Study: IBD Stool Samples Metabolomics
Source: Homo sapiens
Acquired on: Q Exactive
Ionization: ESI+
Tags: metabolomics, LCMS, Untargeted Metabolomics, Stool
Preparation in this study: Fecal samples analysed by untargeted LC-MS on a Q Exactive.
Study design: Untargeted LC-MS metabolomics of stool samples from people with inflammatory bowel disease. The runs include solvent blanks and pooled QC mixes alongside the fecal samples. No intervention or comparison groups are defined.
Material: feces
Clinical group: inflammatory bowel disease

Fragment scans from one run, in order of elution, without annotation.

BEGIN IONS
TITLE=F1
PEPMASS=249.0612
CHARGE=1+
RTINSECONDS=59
70.0656 5
84.9600 6
86.0966 6
192.9115 13
200.7594 7
226.9229 11
249.0613 100
END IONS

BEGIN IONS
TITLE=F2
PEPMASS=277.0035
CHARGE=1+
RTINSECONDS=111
72.9374 8
76.0764 5
77.9349 7
77.9817 5
90.9478 6
91.8884 8
176.9630 6
182.9742 10
188.0707 16
193.9668 6
194.9744 83
196.9536 8
200.9848 7
205.0977 18
208.9899 6
210.9687 7
211.9769 100
212.9846 20
217.9899 53
224.9846 23
225.9925 9
236.0003 12
236.9845 36
253.8806 8
254.9952 67
260.0006 8
271.9977 12
273.0058 26
277.0029 19
END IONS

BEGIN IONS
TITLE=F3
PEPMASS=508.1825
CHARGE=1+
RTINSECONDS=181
72.0810 3
120.0812 4
137.0238 67
137.0602 21
161.0599 11
162.9916 4
163.0392 13
189.0551 100
190.0584 8
227.1674 3
271.0968 12
272.0999 4
299.0917 43
300.0956 7
360.0898 3
454.3398 4
END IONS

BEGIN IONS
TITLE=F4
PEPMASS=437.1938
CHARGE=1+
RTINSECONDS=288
70.0655 11
86.0601 5
90.9767 7
91.8890 7
116.0708 7
122.9357 5
133.0867 5
135.8681 5
145.1123 4
158.0927 9
175.1193 6
227.2177 5
248.0835 5
304.8718 5
413.3524 6
435.3560 5
437.1938 100
END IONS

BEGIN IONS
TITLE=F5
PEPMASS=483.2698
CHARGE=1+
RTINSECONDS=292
62.0216 4
90.9768 89
91.8886 10
95.9116 5
110.8848 4
126.9337 4
162.0703 4
252.1961 5
258.0609 5
416.7686 5
437.2645 100
438.2677 41
END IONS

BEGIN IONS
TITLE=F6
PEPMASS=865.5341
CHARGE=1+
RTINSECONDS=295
80.9481 100
82.9451 12
437.2642 14
438.2673 3
473.2411 27
474.2442 7
475.2381 4
END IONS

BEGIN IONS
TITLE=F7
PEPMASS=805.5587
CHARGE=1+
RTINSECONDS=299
413.2665 100
414.2699 35
415.2819 18
END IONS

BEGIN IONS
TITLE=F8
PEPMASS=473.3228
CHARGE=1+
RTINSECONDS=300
70.0496 3
76.0567 3
80.9481 69
82.9451 39
86.0261 3
91.8895 8
173.9945 4
216.8247 4
336.3306 5
348.7488 5
399.7431 5
406.2851 4
406.4876 4
437.2623 5
438.2663 5
447.2415 10
448.3830 4
466.8937 4
473.3241 100
END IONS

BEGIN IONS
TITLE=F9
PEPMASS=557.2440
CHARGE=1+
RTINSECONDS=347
65.0853 5
80.9482 9
90.9767 63
91.8883 8
106.0685 6
120.0825 6
133.0862 6
158.9646 6
252.8520 6
292.7452 6
297.0945 6
338.9781 6
421.2689 100
422.2731 22
489.2567 33
534.1885 7
557.2450 12
END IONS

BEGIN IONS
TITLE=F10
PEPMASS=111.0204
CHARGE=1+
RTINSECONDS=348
56.9653 4
69.0451 3
70.0292 3
70.0655 12
72.9374 4
77.9990 3
82.0653 4
87.0042 71
88.0043 100
89.0021 38
90.9477 4
91.8899 4
96.0094 10
97.0097 89
98.0074 33
105.0035 5
106.0151 9
END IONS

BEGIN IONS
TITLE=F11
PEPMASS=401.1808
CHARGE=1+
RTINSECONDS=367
80.9480 6
90.9767 11
128.9539 14
150.9483 7
201.1120 7
208.1086 8
249.7284 7
262.1626 5
314.1851 8
332.3776 7
343.2221 100
344.2251 9
END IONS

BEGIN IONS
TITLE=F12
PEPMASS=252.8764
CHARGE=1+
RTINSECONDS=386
57.0704 4
60.0448 4
69.0703 3
87.0442 11
97.1015 4
184.8894 100
185.8896 18
212.2372 4
END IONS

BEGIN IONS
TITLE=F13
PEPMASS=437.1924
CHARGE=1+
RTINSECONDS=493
89.0597 11
96.9219 7
126.9717 7
152.0950 6
228.2709 10
286.9468 8
386.2821 7
437.1936 100
END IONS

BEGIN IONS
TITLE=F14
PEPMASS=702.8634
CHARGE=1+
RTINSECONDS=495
90.9767 49
91.8893 4
158.9642 63
226.9516 100
227.9552 4
294.9396 3
362.9262 13
END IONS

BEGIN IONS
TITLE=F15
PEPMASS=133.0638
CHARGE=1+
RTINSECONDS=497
79.9968 4
86.0965 4
88.0043 9
89.0020 100
90.0008 18
91.0006 5
97.0097 4
98.0073 69
99.0061 12
100.0139 5
101.0121 4
107.0126 4
115.9642 4
117.9597 41
118.9674 5
119.9574 7
133.0638 10
END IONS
